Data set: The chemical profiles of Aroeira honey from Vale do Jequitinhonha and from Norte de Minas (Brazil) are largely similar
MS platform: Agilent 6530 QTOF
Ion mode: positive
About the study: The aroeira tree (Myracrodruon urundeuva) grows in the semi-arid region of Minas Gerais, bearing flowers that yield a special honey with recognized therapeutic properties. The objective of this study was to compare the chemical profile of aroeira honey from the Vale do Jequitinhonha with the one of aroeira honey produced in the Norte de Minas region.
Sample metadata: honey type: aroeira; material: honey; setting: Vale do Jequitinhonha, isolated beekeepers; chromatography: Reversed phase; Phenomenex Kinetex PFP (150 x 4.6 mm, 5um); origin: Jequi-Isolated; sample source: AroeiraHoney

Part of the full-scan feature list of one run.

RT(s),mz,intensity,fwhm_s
441,123.080,1.2e3,7
442,135.080,3.3e3,4
442,128.143,3.6e3,21
442,122.967,1.3e3,24
442,382.150,1.3e3,6
442,467.203,1.2e3,3
442,126.947,1.2e3,5
443,247.108,1.8e3,3
443,176.069,1.4e3,9
443,279.158,1.9e3,21
443,334.139,1.7e3,4
443,111.042,1.2e3,4
444,329.172,1.8e3,27
444,316.130,1.3e3,3
445,133.064,1.6e3,11
445,145.076,2.7e3,4
445,258.169,1.9e3,15
446,149.058,3.2e3,14
446,297.240,1.9e3,14
446,321.143,1.9e3,5
446,194.118,1.3e3,26
446,190.086,4.4e3,33
446,107.049,2.3e3,3
446,185.110,1.4e3,25
447,417.163,2.0e3,4
447,360.105,2.0e3,4
447,166.958,1.3e3,10
447,154.049,4.1e3,4
448,319.165,1.5e3,4
448,288.124,1.2e3,5
448,222.112,2.0e3,6
448,216.979,1.3e3,21
449,176.071,1.8e3,26
449,943.990,1.3e3,20
449,174.148,1.1e3,18
449,121.063,4.9e3,3
449,311.074,3.3e3,3
449,322.128,3.0e3,5
450,359.155,1.8e3,7
451,300.180,3.8e3,3
451,152.981,1.5e3,17
451,313.128,3.4e3,7
451,289.118,2.1e3,6
451,308.113,2.0e3,5
451,147.062,1.3e3,3
452,317.113,1.9e3,8
452,337.091,1.7e3,4
452,118.918,4.2e3,38
452,273.183,1.2e3,15
453,322.200,5.2e3,5
453,220.133,3.2e3,4
453,140.958,1.1e3,8
453,106.065,5.5e3,10
453,137.060,3.6e3,4
453,165.054,2.4e3,4
454,281.100,2.2e3,5
454,327.107,1.7e3,4
454,227.124,1.3e3,7
454,581.095,1.2e3,4
454,545.127,1.2e3,3
455,310.094,1.7e3,14
455,391.205,1.3e3,13
456,136.075,4.1e3,5
456,502.191,1.5e3,10
457,131.929,4.6e3,131
457,110.975,2.7e3,28
457,137.080,1.2e3,3
458,244.938,1.2e3,4
458,323.201,1.6e3,2
458,122.967,1.5e3,6
458,329.171,1.4e3,3
458,141.957,1.3e3,11
459,202.085,2.3e3,4
459,216.120,1.4e3,3
459,291.133,4.8e3,4
460,323.075,1.9e3,5
460,470.221,1.8e3,7
460,146.116,1.3e3,10
461,334.127,2.6e3,6
461,398.181,2.2e3,5
461,135.079,1.3e3,4
461,286.106,1.2e3,4
461,313.141,1.2e3,5
461,312.144,3.1e3,11
461,335.130,1.3e3,3
462,320.114,1.6e3,4
462,303.144,1.4e3,7
462,402.113,1.4e3,10
462,208.095,1.2e3,9
462,165.101,5.5e3,4
462,294.134,4.7e3,10
462,281.135,1.6e3,5
462,389.178,1.5e3,6
463,381.143,3.8e3,64
463,196.096,2.4e3,11
463,153.054,1.8e3,3
463,233.129,2.7e3,4
463,132.044,2.6e3,4
463,136.111,2.0e3,6
463,157.076,1.8e3,4
463,103.053,1.8e3,5
463,198.090,1.7e3,3
463,162.090,1.6e3,8
463,148.074,1.3e3,6
463,350.120,1.1e3,12
464,215.118,4.9e3,5
464,238.143,2.7e3,6
464,305.139,2.2e3,4
464,123.047,1.2e3,4
464,461.156,1.2e3,3
465,360.154,3.3e3,12
465,152.982,1.6e3,6
465,138.963,1.3e3,56
465,943.998,1.3e3,5
465,441.801,1.2e3,35
465,309.097,4.1e3,8
465,266.140,2.2e3,5
465,323.126,2.1e3,6
465,368.103,1.5e3,12
466,262.134,2.4e3,9
466,230.138,2.3e3,10
466,341.261,1.2e3,8
466,216.979,1.1e3,49
466,158.995,1.3e3,11
466,178.085,1.1e3,8
467,320.185,3.0e3,4
467,153.138,2.8e3,43
467,127.038,2.1e3,37
467,135.043,1.5e3,5
467,201.103,1.5e3,7
467,116.930,1.2e3,25
468,146.059,3.1e3,6
468,161.062,1.9e3,10
468,376.079,1.7e3,3
468,393.222,1.3e3,7
468,320.110,1.2e3,4
468,236.125,1.8e3,4
469,247.107,4.4e3,4
469,272.149,4.1e3,10
469,225.110,2.1e3,7
469,367.147,1.9e3,4
469,217.104,1.5e3,4
469,188.106,1.5e3,4
469,351.084,1.3e3,8
470,127.072,1.2e3,12
470,257.091,1.2e3,2
471,228.124,1.5e3,4
471,289.093,1.3e3,4
471,275.110,2.4e3,11
472,303.166,1.9e3,4
472,175.086,1.8e3,5
472,144.981,1.2e3,10
473,319.128,4.2e3,20
473,204.101,1.3e3,7
473,116.069,1.1e3,17
474,231.119,2.8e3,15
474,121.028,3.9e3,5
474,297.240,3.3e3,5
474,279.158,1.9e3,27
474,245.079,1.4e3,4
474,122.967,1.4e3,10
474,445.796,1.2e3,11
475,167.033,1.6e3,15
475,313.178,1.6e3,8
475,140.956,1.3e3,24
475,315.156,2.6e3,6
475,146.059,2.5e3,6
475,317.114,1.2e3,13
476,363.115,1.6e3,9
476,343.134,1.4e3,3
476,327.135,4.8e3,4
476,391.283,3.0e3,33
476,479.164,2.6e3,3
476,227.123,2.1e3,3
476,328.136,2.0e3,9
477,207.030,1.1e3,8
477,108.056,5.4e3,4
477,387.160,3.3e3,5
477,359.121,2.6e3,3
477,119.048,2.4e3,5
477,379.186,2.1e3,4
478,107.049,4.4e3,4
478,120.056,3.7e3,4
478,218.078,2.7e3,4
478,117.057,2.4e3,6
478,147.043,1.6e3,3
478,521.181,1.5e3,4
478,205.049,1.5e3,4
478,285.992,1.3e3,3
478,149.058,3.5e3,5
478,234.042,3.4e3,5
478,501.156,1.6e3,5
478,389.135,1.5e3,3
478,365.105,1.4e3,17
478,152.075,1.3e3,4
479,376.084,1.4e3,5
479,134.096,1.2e3,7
479,305.148,2.9e3,5
479,320.185,1.7e3,5
479,391.207,1.5e3,12
480,106.066,5.0e3,7
480,113.963,2.3e3,23
480,185.107,1.1e3,5
480,254.092,5.6e3,4
480,108.080,1.3e3,8
481,127.038,1.6e3,17
481,289.088,1.6e3,8
481,363.119,1.4e3,4
481,287.108,1.2e3,11
481,328.142,1.1e3,4
482,349.139,3.0e3,11
482,228.102,2.0e3,4
482,314.159,1.3e3,9
483,302.195,2.3e3,5
483,353.303,2.0e3,6
483,165.054,1.6e3,6
483,383.072,1.5e3,8
483,170.995,1.4e3,22
483,351.078,1.3e3,10
483,258.075,2.8e3,4
483,281.102,1.5e3,5
483,153.089,1.3e3,6
483,273.183,1.3e3,9
483,134.892,1.3e3,16
483,223.132,1.2e3,4
484,114.091,3.4e3,23
484,191.001,1.4e3,3
484,218.997,1.3e3,3
484,153.094,1.1e3,4
484,295.118,2.1e3,4
484,303.140,1.7e3,4
484,158.154,1.3e3,7
485,192.101,5.2e3,4
485,338.147,2.0e3,7
485,190.123,1.2e3,6
486,238.107,1.4e3,6
486,323.073,1.3e3,8
486,138.060,1.2e3,6
486,365.132,1.2e3,8
487,367.151,2.0e3,5
487,223.058,1.4e3,6
487,104.049,1.6e3,3
487,351.080,1.5e3,6
487,127.035,1.3e3,4
488,331.130,4.4e3,5
488,242.092,2.8e3,4
488,144.101,1.7e3,8
488,133.926,1.7e3,16
488,120.953,1.5e3,5
488,150.126,2.6e3,5
489,105.069,3.8e3,7
489,152.981,1.4e3,11
489,372.167,1.3e3,14
489,398.183,1.2e3,5
489,371.167,5.6e3,13
489,135.079,4.4e3,5
489,257.092,3.9e3,4
489,320.185,3.9e3,5
489,217.103,1.3e3,15
489,204.062,1.2e3,4
490,266.138,3.3e3,4
490,356.134,1.8e3,4
490,321.188,1.5e3,4
490,373.183,1.2e3,14
490,327.133,4.2e3,5
490,127.072,1.3e3,17
491,201.102,4.3e3,4
491,273.121,1.4e3,9
491,371.316,1.3e3,9
491,565.267,1.3e3,3
492,116.930,1.9e3,32
492,109.028,1.8e3,10
492,323.110,1.4e3,6
492,245.099,5.4e3,12
492,289.120,1.3e3,6
492,122.052,1.1e3,13
493,451.170,3.5e3,4
493,148.074,2.3e3,4
493,325.124,1.5e3,5
493,279.132,1.4e3,2
493,121.099,1.4e3,6
493,351.076,1.1e3,6
493,225.109,5.1e3,8
493,347.123,2.7e3,5
493,158.059,2.6e3,5
493,186.149,1.4e3,19
494,369.154,2.0e3,9
494,244.941,1.9e3,141
494,183.099,1.5e3,9
494,167.107,1.5e3,6
494,240.941,2.5e3,45
494,445.795,2.1e3,56
494,337.137,1.2e3,6
495,303.135,3.7e3,8
495,321.144,3.5e3,10
495,218.065,1.5e3,6
495,332.122,1.5e3,9
495,389.131,4.9e3,7
495,162.054,3.1e3,4
495,332.113,2.0e3,4
495,465.186,1.5e3,6
495,322.202,1.4e3,5
495,244.098,1.2e3,5
496,146.059,5.0e3,5
496,188.070,4.1e3,7
496,174.075,1.6e3,8
496,287.110,1.6e3,11
496,324.107,1.6e3,5
496,198.089,1.6e3,4
497,211.085,2.2e3,4
497,165.061,2.0e3,3
497,258.110,1.2e3,8
497,378.117,1.8e3,4
497,158.096,1.7e3,5
497,373.182,1.5e3,5
497,179.068,1.3e3,3
498,276.122,2.4e3,8
498,126.948,1.6e3,13
498,217.102,1.5e3,6
498,134.941,1.3e3,16
498,213.063,1.2e3,3
498,290.111,1.7e3,4
498,172.109,1.4e3,3
498,294.133,1.3e3,4
498,441.802,1.3e3,47
498,156.080,1.2e3,7
499,119.072,3.5e3,5
499,306.152,3.4e3,8
499,135.043,2.1e3,5
499,185.107,2.0e3,15
499,329.113,2.3e3,7
499,355.184,2.2e3,4
499,259.078,1.4e3,6
500,410.135,2.0e3,4
501,340.118,2.5e3,3
501,145.082,1.4e3,9
501,144.101,1.3e3,11
501,307.161,1.2e3,15
501,261.128,2.2e3,17
501,122.969,1.6e3,16
501,113.961,1.3e3,4
501,237.128,1.3e3,3
501,283.107,1.1e3,3
502,329.171,3.5e3,11
502,109.943,1.9e3,2
502,167.033,1.7e3,13
502,353.302,1.6e3,19
502,274.106,1.4e3,5
502,124.038,1.3e3,5
502,259.206,1.2e3,5
502,121.028,4.0e3,8
502,297.239,3.6e3,10
502,315.157,3.2e3,7
502,579.292,2.4e3,3
502,304.130,2.3e3,4
502,346.145,1.9e3,5
502,273.181,1.9e3,4
502,261.042,1.6e3,8
502,217.103,1.3e3,22
502,333.145,1.1e3,4
502,255.269,1.1e3,4
503,267.118,2.1e3,6
503,156.077,1.5e3,4
503,325.163,1.2e3,14
503,289.119,2.7e3,3
503,405.165,2.0e3,7
503,273.219,1.3e3,4
503,134.892,1.2e3,33
503,107.084,1.2e3,8
504,463.171,4.1e3,8
504,232.132,4.0e3,30
504,161.059,2.3e3,15
504,109.064,1.3e3,21
504,185.110,1.3e3,5
504,309.124,1.2e3,4
505,355.186,3.1e3,5
505,279.158,2.0e3,11
505,361.173,1.6e3,3
505,283.176,1.9e3,3
505,133.926,1.6e3,10
506,201.122,1.2e3,33
506,313.176,1.2e3,11
506,240.943,2.1e3,8
506,361.146,2.0e3,6
506,349.094,1.5e3,18
506,199.086,1.2e3,4
507,122.057,1.2e3,3
507,499.142,3.0e3,4
507,179.070,1.9e3,12
507,304.120,1.8e3,7
507,135.043,1.7e3,7
508,225.111,2.2e3,6
508,265.020,1.6e3,3
508,170.997,1.4e3,9
508,225.109,2.6e3,5
508,372.171,2.4e3,4
508,137.059,2.1e3,7
508,350.138,2.0e3,4
508,507.265,1.5e3,5
508,186.146,1.4e3,7
